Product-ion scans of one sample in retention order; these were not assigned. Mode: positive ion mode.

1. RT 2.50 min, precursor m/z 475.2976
mz         Relative
=====================
51.0311    23
57.0792    999
58.0829    44
77.0508    304
91.0684    123
105.0868   65
117.0865   35
131.1066   60
146.0698   24
147.1418   51
151.0771   22
152.0860   72
153.0960   149
154.0975   30
157.0317   23
175.0441   140
215.0603   82
233.0780   31
251.0874   159
252.0881   82

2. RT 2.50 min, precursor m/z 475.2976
mz         Relative
=====================
57.0794    999
58.0827    42
59.0573    31
69.0846    43
77.0519    439
78.0541    42
91.0695    242
92.0722    31
95.0650    68
104.0795   32
105.0855   30
117.0898   38
119.1054   28
132.1123   22
147.1414   42
151.0782   24
152.0868   40
153.0927   86
175.0468   61
215.0631   67
216.0677   20
233.0736   21
234.0801   20
251.0860   203
252.0915   41

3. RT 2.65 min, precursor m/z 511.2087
mz         Relative
=====================
53.0337    351
55.0464    999
57.0626    466
58.0647    729
67.0445    151
68.0402    113
69.0606    113
70.0569    617
71.0702    713
74.0210    193
88.0621    299
102.0810   551
103.0413   648
109.0888   236
117.0443   393
118.0519   156
120.0375   130
131.0680   179
162.0584   235
168.0621   195
169.0587   140
170.0722   358
172.0903   51
224.0895   89
257.0777   102
332.1840   149
335.0436   149
380.1824   456

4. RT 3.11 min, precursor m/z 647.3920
mz         Relative
=====================
69.0313    439
91.0523    138
105.0730   999
121.0637   637
298.1125   193
431.2177   45
531.2877   73

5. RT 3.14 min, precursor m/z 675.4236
mz         Relative
=====================
71.0825    302
73.0263    516
83.0444    55
95.0826    527
101.0250   151
103.0533   261
107.0834   190
119.0438   95
119.0813   999
120.0895   195
132.0768   325
133.1075   73
134.9131   49
172.0801   166
174.1274   196
177.0470   359
199.0915   211
283.2593   89
301.1604   69
305.1883   270
319.1668   240
347.2529   104
350.1644   76
470.2523   132

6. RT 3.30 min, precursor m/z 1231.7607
mz         Relative
=====================
119.0814   13
121.0971   31
203.1463   13
219.1722   228
219.2166   14
237.1026   30
333.1635   61
637.3932   14
643.4025   12
661.3986   12
675.4060   19
866.5135   14
911.6372   12
921.5709   36
922.6066   16
953.5585   38
953.5887   23
954.5607   21
954.5988   16
1117.6410  12
1174.6924  12
1175.6930  47
1175.7424  37
1176.6876  19
1177.6755  13
1178.7015  12
1229.5952  12
1231.7576  999

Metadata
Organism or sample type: Antarctic bacteria
Acquired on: Agilent QTOF
Study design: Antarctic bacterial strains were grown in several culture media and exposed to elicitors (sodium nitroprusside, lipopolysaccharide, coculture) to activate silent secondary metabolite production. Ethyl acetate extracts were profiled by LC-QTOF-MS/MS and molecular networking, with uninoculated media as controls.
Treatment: sodium nitroprusside (SNP)
Medium: M2
Study: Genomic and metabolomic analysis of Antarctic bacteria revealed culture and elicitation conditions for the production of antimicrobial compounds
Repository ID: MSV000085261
